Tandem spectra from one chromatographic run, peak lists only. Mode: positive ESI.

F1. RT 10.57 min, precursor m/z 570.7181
BIG PEAKS	571.0532, 570.7180
MID-SIZE PEAKS	570.7870, 570.3725, 570.0490

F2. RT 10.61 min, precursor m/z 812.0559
BIG PEAKS	792.0342, 791.5350, 707.4567, 649.4155, 533.3387, 475.2855, 417.2484, 184.0700, 87.0445

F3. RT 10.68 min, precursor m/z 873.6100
BIG PEAKS	873.6035
SMALL PEAKS	117.0910

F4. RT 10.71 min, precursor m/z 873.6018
BIG PEAKS	873.6029
SMALL PEAKS	796.5546, 795.5477, 738.5030, 737.5129, 679.4649, 621.4184, 563.3766, 505.3238, 447.2924, 313.2010, 186.1263, 175.1315

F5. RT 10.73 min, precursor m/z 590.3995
BIG PEAKS	590.3996
SMALL PEAKS	588.7360, 587.5535

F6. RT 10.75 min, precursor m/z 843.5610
BIG PEAKS	843.5571
SMALL PEAKS	823.5350, 821.0497, 820.5592, 765.4954, 707.4573, 649.4199, 591.3754, 534.3318, 533.3316, 417.2480, 359.2033, 261.1714, 258.1606, 87.0468

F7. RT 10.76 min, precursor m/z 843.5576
BIG PEAKS	843.5558
SMALL PEAKS	841.0827, 821.5486, 821.0529, 820.5510, 765.4870, 707.4478, 649.4133, 591.3779, 533.3208, 476.2884, 475.2940, 417.2413, 341.1934, 229.1434, 200.1194, 190.9016, 99.0792

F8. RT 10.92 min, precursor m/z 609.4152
BIG PEAKS	609.4103
SMALL PEAKS	607.5266, 467.3047, 447.3003

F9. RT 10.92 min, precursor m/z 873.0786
BIG PEAKS	873.0795
SMALL PEAKS	870.9797, 870.6062, 870.1181, 850.0702, 849.5799, 765.4952, 708.4578, 707.4553, 650.4200, 649.4103, 592.3794, 591.3668, 533.4132, 533.3251, 475.2892, 417.2491, 359.1959, 261.1694, 200.1228, 117.0941, 87.0455

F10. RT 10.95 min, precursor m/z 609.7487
BIG PEAKS	609.7476
SMALL PEAKS	607.5349, 607.4195, 554.8759, 310.3052

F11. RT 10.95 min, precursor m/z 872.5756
BIG PEAKS	872.5782
SMALL PEAKS	870.6095, 870.0896, 849.5751, 824.5547, 823.5461, 765.4939, 707.4626, 650.4105, 649.4155, 591.3819, 533.4238, 533.3329, 476.2936, 475.2872, 417.2501, 157.1241, 87.0436

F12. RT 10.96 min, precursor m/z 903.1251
BIG PEAKS	903.1273
MID-SIZE PEAKS	901.6092
SMALL PEAKS	873.0936, 872.5795, 853.5992, 737.4968, 680.4662, 679.4524, 621.4258, 563.3848, 505.3376, 447.2950, 389.2546, 117.0888

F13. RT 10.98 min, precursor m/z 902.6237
BIG PEAKS	902.6244
SMALL PEAKS	873.0753, 872.5657, 853.5907, 795.5471, 738.5145, 737.5060, 679.4727, 621.4129, 563.3821, 506.3765, 505.3291, 447.2941, 389.2497, 190.8969, 186.1253, 157.1028

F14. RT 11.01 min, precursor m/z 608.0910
BIG PEAKS	605.5674, 605.4232, 505.3315

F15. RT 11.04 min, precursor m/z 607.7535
BIG PEAKS	605.4248, 327.3475, 310.3118, 190.9016

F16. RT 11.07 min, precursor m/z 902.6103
BIG PEAKS	902.6092
SMALL PEAKS	900.1341, 899.1050, 881.5805, 879.0942, 823.5426, 815.5428, 707.4543, 591.3715, 533.3297, 475.2877

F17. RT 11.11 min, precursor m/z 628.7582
BIG PEAKS	628.7601
MID-SIZE PEAKS	513.2637
SMALL PEAKS	621.4227, 190.9031

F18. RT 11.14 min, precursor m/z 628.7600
BIG PEAKS	628.7617
SMALL PEAKS	626.3607, 625.4018, 563.3876, 513.2610, 447.2867, 389.2489, 380.2459, 351.2250

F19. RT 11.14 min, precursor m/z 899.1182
BIG PEAKS	899.1251, 881.5799, 823.5453, 765.4949, 707.4525, 649.4109, 591.3721, 475.2846, 417.2450, 258.1630, 200.1204, 87.0436
MID-SIZE PEAKS	879.5936

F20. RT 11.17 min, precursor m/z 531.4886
BIG PEAKS	531.4882
SMALL PEAKS	426.8009, 408.8059

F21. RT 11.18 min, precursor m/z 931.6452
BIG PEAKS	931.6448
SMALL PEAKS	902.5986, 901.5922, 795.5508, 738.5139, 679.4594, 621.4173, 563.3810, 505.3531

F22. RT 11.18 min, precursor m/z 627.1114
BIG PEAKS	624.0378
MID-SIZE PEAKS	625.3953, 625.2995, 625.0413, 624.3782, 621.4224, 563.3776, 505.3399, 496.3298, 467.8101, 467.3047, 447.2956, 438.2819, 409.7613, 389.2494, 380.2474, 371.2393, 175.1343, 157.1212

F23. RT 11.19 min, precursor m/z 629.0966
BIG PEAKS	629.0968
SMALL PEAKS	621.4207, 563.3779, 525.3508, 505.3377, 496.3276, 447.2928, 438.7911, 438.2849, 409.2656, 389.2495, 380.2439

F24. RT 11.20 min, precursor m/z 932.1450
BIG PEAKS	932.1481
MID-SIZE PEAKS	930.6239
SMALL PEAKS	854.5911, 853.5887, 679.4778, 621.4197, 563.3753, 447.2966

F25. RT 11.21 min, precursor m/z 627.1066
BIG PEAKS	624.0352
MID-SIZE PEAKS	625.3926, 625.3016, 625.0361, 624.3796, 623.3907, 623.0269, 621.4236, 563.3829, 505.3444, 409.7722, 409.2703, 186.1225

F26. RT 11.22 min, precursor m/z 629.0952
BIG PEAKS	629.0956
SMALL PEAKS	622.4059, 621.4213, 563.3832, 505.3371, 496.3311, 447.2917, 438.2950, 409.2691, 389.2501, 233.1740, 117.0913

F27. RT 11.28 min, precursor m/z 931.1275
BIG PEAKS	931.1227
SMALL PEAKS	928.6393, 928.1383, 823.5507, 766.5121, 765.4989, 737.5092, 708.4646, 707.4505, 650.4146, 649.4133, 591.3691, 533.3367, 475.2852, 468.8791, 359.2114, 341.1959, 316.2041, 200.1181, 157.1225, 117.0920, 99.0777

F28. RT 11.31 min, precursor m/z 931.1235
BIG PEAKS	931.1231
SMALL PEAKS	929.1389, 928.6397, 928.1400, 882.5781, 824.5449, 823.5309, 766.5034, 765.5013, 707.4443, 649.4200, 591.3751, 533.3403, 475.2933, 417.2512, 258.1625, 200.1213, 115.0785, 99.0806

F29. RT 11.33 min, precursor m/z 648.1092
BIG PEAKS	648.1063
SMALL PEAKS	496.3286

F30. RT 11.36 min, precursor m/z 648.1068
BIG PEAKS	648.4435, 648.1062
MID-SIZE PEAKS	647.7782, 647.4374
SMALL PEAKS	647.3541

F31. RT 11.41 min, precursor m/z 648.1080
BIG PEAKS	648.1062
SMALL PEAKS	646.4486, 622.4225, 621.4260, 563.3727, 554.3638, 505.3397, 496.3314, 467.8053, 467.3108, 447.2905, 438.2908, 409.2660, 351.7337, 135.0027

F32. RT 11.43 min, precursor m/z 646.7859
BIG PEAKS	640.6486, 621.4219, 563.3796, 496.3270, 467.3084, 447.2884, 438.2924, 409.2632, 371.2492, 313.1987, 117.0897

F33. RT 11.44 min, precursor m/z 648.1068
BIG PEAKS	648.1061
SMALL PEAKS	646.5053, 632.7603, 632.4135, 622.4234, 563.3770, 525.3557, 505.3368, 496.3285, 467.3128, 447.2920, 438.7873, 409.2794, 389.2513, 380.2504

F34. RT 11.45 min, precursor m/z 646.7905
BIG PEAKS	632.8016, 632.4193, 632.0877, 621.4173, 583.3918, 505.3274, 496.3381, 467.3060, 447.2943, 438.2831, 423.2639, 409.7769, 409.2633, 389.2502, 380.2516, 351.2178, 342.2147, 134.9965

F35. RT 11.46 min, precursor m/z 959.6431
BIG PEAKS	959.6398
SMALL PEAKS	957.6703, 796.5707, 765.4928, 707.4523, 621.4153, 591.3688, 417.2388, 200.1247, 175.1322, 157.1182, 87.0438

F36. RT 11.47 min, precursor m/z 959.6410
BIG PEAKS	959.6391
SMALL PEAKS	957.6591, 957.1598, 939.6208, 937.1614, 823.5457, 766.5054, 765.4924, 707.4652, 649.4224, 591.3607, 417.2474, 99.0810

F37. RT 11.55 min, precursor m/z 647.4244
BIG PEAKS	647.4261
MID-SIZE PEAKS	632.7543, 632.4377, 505.3448, 496.3337
SMALL PEAKS	632.0706, 563.3762, 467.3077, 438.2896, 429.2818, 409.2599

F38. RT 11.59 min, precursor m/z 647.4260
BIG PEAKS	647.7604, 647.4262

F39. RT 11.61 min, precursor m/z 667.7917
BIG PEAKS	667.7890
SMALL PEAKS	651.4275, 648.1120, 647.4230, 505.3322, 438.2943

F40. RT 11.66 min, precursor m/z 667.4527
BIG PEAKS	667.4522
SMALL PEAKS	664.4654, 652.1048, 651.7721, 651.4391, 563.3814, 505.3368, 467.8049, 447.3026, 389.2463, 380.2484, 351.2274, 239.1122, 184.8884, 117.0904, 99.0838

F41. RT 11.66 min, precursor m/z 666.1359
BIG PEAKS	663.4783, 662.5014, 652.4430, 652.1060, 651.7739, 651.4366, 567.3655, 496.3288, 447.2913, 417.2400, 409.2695

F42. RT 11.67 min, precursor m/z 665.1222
BIG PEAKS	663.4537, 652.4534, 652.1068, 651.7689, 651.4353, 649.4183, 563.3865, 554.3748, 525.3389, 505.3297, 475.2902, 467.3141, 447.2892, 438.7939, 438.2859, 423.2705, 409.2638, 389.2333, 371.2591, 291.2328, 136.0631

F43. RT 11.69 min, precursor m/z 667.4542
BIG PEAKS	667.4527
SMALL PEAKS	652.4335, 652.1088, 651.7706, 651.4362, 649.4152, 621.4329, 525.3522, 510.3333, 496.8338, 481.3081, 475.2866, 467.3159, 452.2829, 447.2879, 438.2880, 423.2574, 417.2456, 409.2695, 389.2557, 313.2061, 117.0917

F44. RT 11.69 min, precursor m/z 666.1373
BIG PEAKS	652.4343, 652.1035, 651.7687, 651.4340, 533.3228, 525.8527, 505.3429, 482.3176, 481.3082, 467.3018, 447.2958, 438.2879, 423.2671, 417.2474, 409.2724, 389.2549, 380.2488, 379.2420, 132.9899

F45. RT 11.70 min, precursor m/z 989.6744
BIG PEAKS	989.6707
SMALL PEAKS	987.6723, 707.4608, 649.4211

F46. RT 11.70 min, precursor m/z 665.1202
BIG PEAKS	652.1072, 651.7670, 651.4357, 649.4160, 640.9402, 621.4324, 563.3760, 475.2854, 467.8090, 467.3139, 447.2903, 438.7863, 438.2875, 415.2217, 389.2463, 380.7578, 380.2484, 371.2357, 287.1896, 175.1341, 136.0625, 99.0818

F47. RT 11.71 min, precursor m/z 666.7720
BIG PEAKS	666.7725
MID-SIZE PEAKS	652.1054, 651.7690, 651.4409
SMALL PEAKS	663.4691, 621.4189, 591.3781, 563.3555, 554.3799, 525.3499, 503.3263, 496.3272, 481.8137, 481.3084, 467.3109, 452.2874, 447.2974, 438.2904, 417.2504, 389.2498, 371.2405, 351.2209

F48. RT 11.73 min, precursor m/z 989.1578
BIG PEAKS	989.1647
MID-SIZE PEAKS	591.3835
SMALL PEAKS	824.5454, 707.4620, 649.4103, 577.4409, 533.3260

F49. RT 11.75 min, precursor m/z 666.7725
BIG PEAKS	666.7717
MID-SIZE PEAKS	651.4344, 438.2853
SMALL PEAKS	652.4433, 652.1085, 564.3838, 563.3734, 525.3637, 505.3347, 496.3333, 467.3071, 447.2851, 438.7848, 417.2425, 409.2679, 389.2494, 380.2467, 313.1950, 200.1189, 186.1295, 117.0891

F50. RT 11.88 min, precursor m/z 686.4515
BIG PEAKS	686.4524
SMALL PEAKS	683.4380, 671.7769, 671.4520, 671.1160, 670.7845, 667.4619, 603.4572, 591.3604, 452.7921, 452.2805, 417.2354, 135.0041

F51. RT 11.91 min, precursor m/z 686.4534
BIG PEAKS	686.4517
MID-SIZE PEAKS	670.7850
SMALL PEAKS	684.4379, 683.4352, 683.3870, 671.7859, 671.4491, 671.1177, 591.3658, 563.4697, 539.3464, 510.3434, 481.3098, 438.2965, 394.2421, 175.1321, 135.0033

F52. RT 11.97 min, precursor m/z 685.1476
BIG PEAKS	683.4504, 683.3781, 671.4522, 671.1166, 670.7966, 583.3907, 560.5318, 559.5221, 533.3312, 510.3292, 447.2998, 438.2868, 423.2745, 417.2515, 389.2544, 351.2175, 287.1864

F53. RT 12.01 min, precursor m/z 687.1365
BIG PEAKS	687.1354
MID-SIZE PEAKS	685.4346
SMALL PEAKS	679.4725, 671.4612, 671.1206, 670.7831, 616.5005, 615.4976, 563.4604, 563.3763, 554.3642, 505.3430, 467.3078, 438.2888, 417.2422, 409.2683, 380.2425, 175.1343

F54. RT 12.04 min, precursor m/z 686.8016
BIG PEAKS	686.8016
SMALL PEAKS	684.4434, 683.9468, 671.4570, 670.7819, 616.5073, 615.4984, 563.4679, 563.3743, 554.3766, 467.3076, 447.2988, 409.2711, 389.2597, 215.1458, 175.1341, 117.0897

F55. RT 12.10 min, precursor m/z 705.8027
BIG PEAKS	705.8008
MID-SIZE PEAKS	687.4703, 687.1360, 686.8082, 641.5127
SMALL PEAKS	690.1345, 687.8105

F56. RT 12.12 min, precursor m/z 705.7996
BIG PEAKS	705.8004
MID-SIZE PEAKS	690.7946, 690.4721, 687.1360, 686.8076, 641.5106
SMALL PEAKS	703.5503, 690.1209, 687.4780, 686.4551, 480.3022, 452.2875

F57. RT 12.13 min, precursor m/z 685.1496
BIG PEAKS	683.4496, 679.4597, 615.5027, 525.3553, 467.3058, 438.2896, 429.2834, 389.2612
MID-SIZE PEAKS	616.4958, 496.3277, 409.2645, 322.7057, 135.0018

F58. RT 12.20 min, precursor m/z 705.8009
BIG PEAKS	705.8000
MID-SIZE PEAKS	690.4534, 690.1349
SMALL PEAKS	703.5300, 690.7908, 641.5071, 475.2906, 394.2469

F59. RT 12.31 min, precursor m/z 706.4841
BIG PEAKS	706.4824
SMALL PEAKS	703.5358, 703.4852, 641.5226, 525.3430, 467.3110, 452.2807, 409.2612, 186.1261

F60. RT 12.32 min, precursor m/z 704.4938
BIG PEAKS	496.8241, 467.8175, 467.3105, 447.2993, 135.0018

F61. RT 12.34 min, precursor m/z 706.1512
BIG PEAKS	706.1489
SMALL PEAKS	704.5567, 703.5466, 525.3458, 467.3085, 438.2893, 409.2660, 380.2532, 175.1324

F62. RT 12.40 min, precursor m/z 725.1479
BIG PEAKS	725.1458
MID-SIZE PEAKS	709.4835, 706.8229, 706.4779, 706.1503, 686.4351, 685.4404, 475.2856
SMALL PEAKS	417.2452

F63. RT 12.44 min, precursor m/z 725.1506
BIG PEAKS	725.1498
MID-SIZE PEAKS	709.4756, 706.8187, 706.4880, 706.1466, 686.4455, 685.4339
SMALL PEAKS	709.8130, 481.3125, 423.2685

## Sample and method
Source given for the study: food fermentation metagenome
Mass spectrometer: maXis
Preparation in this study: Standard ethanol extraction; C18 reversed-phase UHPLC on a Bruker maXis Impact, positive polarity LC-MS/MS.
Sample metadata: method: C18 RP-UHPLC, positive, maXis Impact; material: pecorino cheese; food category: Cheese_sheep_hard; extract: ethanol
Study: GFOP - Food - Plate7 cheese
